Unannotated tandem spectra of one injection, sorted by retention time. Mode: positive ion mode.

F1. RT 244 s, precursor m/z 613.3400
Very strong, above 50% of base peak	613.341

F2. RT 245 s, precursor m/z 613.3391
Very strong, above 50% of base peak	613.340
Medium, 4-15%	303.050

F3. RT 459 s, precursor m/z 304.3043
Very strong, above 50% of base peak	212.238
Strong, 15-50%	91.055,304.301
Medium, 4-15%	213.240
Weak, below 4%	92.058

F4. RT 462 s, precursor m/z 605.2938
Very strong, above 50% of base peak	605.292
Medium, 4-15%	117.091,485.346

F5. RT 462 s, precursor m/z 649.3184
Very strong, above 50% of base peak	649.318
Strong, 15-50%	133.087
Medium, 4-15%	102.068,161.047,166.088,177.112,178.116,529.367

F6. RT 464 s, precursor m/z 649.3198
Very strong, above 50% of base peak	649.321
Medium, 4-15%	124.080,133.086,144.072,177.111,221.139,375.190,529.371,530.375
Weak, below 4%	131.057,188.098,210.119

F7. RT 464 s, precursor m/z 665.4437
Very strong, above 50% of base peak	665.444
Medium, 4-15%	102.068,124.079,133.085,144.076,166.088,168.106,177.112,210.117,221.135
Weak, below 4%	232.133,415.256

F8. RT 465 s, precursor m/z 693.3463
Very strong, above 50% of base peak	693.348
Medium, 4-15%	102.070,124.079,133.085,144.076,177.113,232.130,463.249,593.413
Weak, below 4%	166.089,199.092

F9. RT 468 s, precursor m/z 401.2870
Very strong, above 50% of base peak	296.294,401.287
Strong, 15-50%	297.297
Weak, below 4%	123.116,298.307,399.181

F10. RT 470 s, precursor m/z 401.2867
Very strong, above 50% of base peak	296.295,401.288
Strong, 15-50%	297.298,399.179
Medium, 4-15%	142.937,298.297,319.221
Weak, below 4%	175.113,239.233

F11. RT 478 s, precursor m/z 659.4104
Very strong, above 50% of base peak	659.407
Strong, 15-50%	133.083,177.111
Medium, 4-15%	144.073,166.093,188.104,333.191,656.402

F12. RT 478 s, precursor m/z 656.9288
Very strong, above 50% of base peak	133.086,177.111,188.104
Strong, 15-50%	124.080,143.121,144.080,166.089,178.117,289.163,333.184,375.195

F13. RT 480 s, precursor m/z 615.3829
Very strong, above 50% of base peak	615.381
Medium, 4-15%	124.079,133.084,144.075,166.088,333.186,613.375
Weak, below 4%	188.102,377.213

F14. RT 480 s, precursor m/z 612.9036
Very strong, above 50% of base peak	133.086,166.088
Strong, 15-50%	144.075,177.110,309.183,333.188,375.192

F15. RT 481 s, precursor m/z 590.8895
Very strong, above 50% of base peak	133.086,166.091,177.113,188.104,210.117,221.136,289.158,333.186,419.224

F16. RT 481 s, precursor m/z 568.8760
Very strong, above 50% of base peak	133.085,144.074,177.114,333.183
Strong, 15-50%	166.088,289.159,429.315

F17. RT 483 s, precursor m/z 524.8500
Very strong, above 50% of base peak	104.108,133.086,144.074,184.071,233.065,377.219,419.272,445.283
Strong, 15-50%	102.066,166.091,177.112,277.088,289.159,333.187

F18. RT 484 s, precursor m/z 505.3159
Very strong, above 50% of base peak	505.314
Strong, 15-50%	429.316
Medium, 4-15%	133.086,177.110,239.148,333.191,407.337,503.347

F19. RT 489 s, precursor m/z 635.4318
Very strong, above 50% of base peak	635.432
Medium, 4-15%	339.160,633.329

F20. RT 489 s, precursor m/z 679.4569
Very strong, above 50% of base peak	679.458
Weak, below 4%	677.359

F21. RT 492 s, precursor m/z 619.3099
Very strong, above 50% of base peak	619.309
Medium, 4-15%	499.361
Weak, below 4%	500.367,539.355,540.345,617.357

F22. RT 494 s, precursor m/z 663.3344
Very strong, above 50% of base peak	663.335
Medium, 4-15%	543.391,661.424

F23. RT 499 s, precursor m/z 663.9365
Very strong, above 50% of base peak	133.083,144.078,177.113,188.101,385.253

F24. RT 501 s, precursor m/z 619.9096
Very strong, above 50% of base peak	133.086,144.076,177.111
Strong, 15-50%	333.193

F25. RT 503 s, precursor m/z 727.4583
Very strong, above 50% of base peak	727.457

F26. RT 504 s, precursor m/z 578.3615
Very strong, above 50% of base peak	578.360
Medium, 4-15%	133.090,144.076,177.111,377.214,575.387,576.383

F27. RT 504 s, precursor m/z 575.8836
Very strong, above 50% of base peak	133.087,144.077
Strong, 15-50%	177.112

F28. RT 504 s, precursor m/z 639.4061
Very strong, above 50% of base peak	639.406
Weak, below 4%	553.295

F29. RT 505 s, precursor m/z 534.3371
Very strong, above 50% of base peak	534.335
Medium, 4-15%	144.078,166.089,177.110,221.139,289.171,333.184,531.333,531.830
Weak, below 4%	331.178,525.285,532.325,532.835

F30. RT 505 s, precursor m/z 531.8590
Very strong, above 50% of base peak	133.086,144.076,166.088,177.113,333.185
Strong, 15-50%	188.104,289.166,375.193,377.211,523.255

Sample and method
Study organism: Homo sapiens
Instrument: maXis
Material: child mattress dust
Health: no asthma
Title: Mattress Dust
